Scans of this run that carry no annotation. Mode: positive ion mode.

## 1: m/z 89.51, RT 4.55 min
75.4967[7] / 77.9994[26] / 87.0047[100]

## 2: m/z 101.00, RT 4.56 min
83.0498[100] / 89.0023[14]

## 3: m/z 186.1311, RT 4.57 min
75.0268[35] / 77.0061[10] / 79.0217[20] / 89.0422[5] / 93.0372[20] / 95.0165[8] / 107.0527[9] / 121.0683[5] / 127.0940[20] / 145.1044[34] / 163.1150[100] / 181.1258[4]

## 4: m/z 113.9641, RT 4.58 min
79.0549[13] / 90.9483[100] / 91.0580[13] / 96.0813[10] / 108.9588[7] / 113.9641[42]

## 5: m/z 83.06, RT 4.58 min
80.0350[27] / 83.0609[100]

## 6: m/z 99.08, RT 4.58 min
77.9995[13] / 79.0549[16] / 80.9458[7] / 81.0706[100] / 87.0047[43] / 88.0048[43] / 97.0102[12] / 99.0809[30]

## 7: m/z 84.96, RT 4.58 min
84.9604[100] / 85.0291[19] / 85.0518[2] / 85.0653[12]

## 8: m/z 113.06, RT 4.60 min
85.0655[8] / 95.0134[7] / 95.0497[56] / 95.0861[100] / 113.0601[82]

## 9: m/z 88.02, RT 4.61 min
76.9987[30] / 86.0078[100] / 88.0222[66]

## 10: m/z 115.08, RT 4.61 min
79.0547[6] / 90.9484[5] / 97.0653[100] / 97.1019[5]

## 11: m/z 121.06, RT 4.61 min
76.9989[14] / 79.9497[14] / 86.0043[33] / 91.0548[24] / 93.0705[100] / 115.9705[15]

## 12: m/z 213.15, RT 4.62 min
88.0763[100] / 124.9227[7]

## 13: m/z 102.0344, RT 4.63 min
79.0185[100] / 88.0237[34]

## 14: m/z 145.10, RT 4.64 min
75.0267[9] / 77.0061[5] / 79.0217[20] / 93.0372[10] / 95.0165[8] / 103.9561[11] / 121.9664[100] / 122.0195[13]

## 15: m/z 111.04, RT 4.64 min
83.0498[22] / 83.0862[9] / 87.0048[7] / 88.0049[100] / 91.0547[20] / 93.0705[43] / 95.0497[7] / 97.0102[35] / 101.0257[6] / 106.9572[5]

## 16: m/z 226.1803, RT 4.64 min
81.0705[28] / 83.0862[25] / 93.0706[10] / 95.0859[24] / 97.0655[8] / 97.1018[20] / 100.0761[5] / 107.0859[21] / 111.0808[11] / 121.1016[17] / 124.1126[9] / 163.1482[55] / 173.1325[13] / 180.1748[100] / 181.1592[21] / 198.1849[14] / 208.1690[7] / 226.1803[96]

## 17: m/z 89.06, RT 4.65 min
77.9994[24] / 87.0047[100]

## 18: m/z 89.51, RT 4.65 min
75.4967[5] / 77.9995[27] / 87.0047[100]

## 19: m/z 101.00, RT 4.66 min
83.0498[100] / 89.0025[13]

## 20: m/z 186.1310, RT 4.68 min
75.0268[33] / 77.0060[11] / 79.0217[20] / 89.0423[5] / 93.0372[20] / 95.0165[8] / 107.0529[10] / 121.0684[5] / 127.0941[20] / 145.1044[32] / 163.1151[100]

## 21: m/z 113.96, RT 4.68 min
79.0550[13] / 90.9483[100] / 91.0017[4] / 91.0579[12] / 96.0813[10] / 108.9585[8] / 113.9640[48]

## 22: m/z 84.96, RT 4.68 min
81.9397[1] / 84.9603[100]

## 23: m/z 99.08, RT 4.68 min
77.9994[11] / 79.0549[27] / 81.0706[100] / 87.0047[38] / 88.0047[46] / 96.0099[4] / 97.0101[18] / 99.0810[33]

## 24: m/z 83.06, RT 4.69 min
80.0352[55] / 81.0666[8] / 83.0609[100]

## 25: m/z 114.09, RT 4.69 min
79.0549[5] / 90.9483[47] / 91.0578[6] / 96.0815[5] / 108.9589[4] / 114.0918[100]

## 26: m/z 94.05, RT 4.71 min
80.0349[100] / 82.0144[66] / 83.0024[15] / 87.9572[12] / 91.0018[23] / 92.0004[28]

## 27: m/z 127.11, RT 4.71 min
77.0425[5] / 79.0547[10] / 81.0341[4] / 81.0705[68] / 84.9603[100] / 85.0655[23] / 85.9636[39] / 99.0813[5] / 102.9709[6] / 109.0652[31] / 109.1015[62] / 116.9662[6] / 127.1125[15]

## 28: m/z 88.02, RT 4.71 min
76.9987[29] / 86.0042[100] / 86.0078[29] / 88.0223[73]

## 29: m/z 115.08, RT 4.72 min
79.0548[7] / 90.9480[4] / 97.0653[100]

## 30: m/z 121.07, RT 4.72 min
79.0550[6] / 79.9495[13] / 86.0040[5] / 91.0547[24] / 93.0704[100] / 95.0496[7] / 115.9705[15]

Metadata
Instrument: Q Exactive
Study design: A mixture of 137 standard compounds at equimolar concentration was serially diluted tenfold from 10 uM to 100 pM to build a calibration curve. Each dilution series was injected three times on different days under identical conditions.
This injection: dose: 100 pM; material: mixture of 137 standard compounds; run type: standard; method: Q Exactive
Dataset: 137 Standarts QE No Background
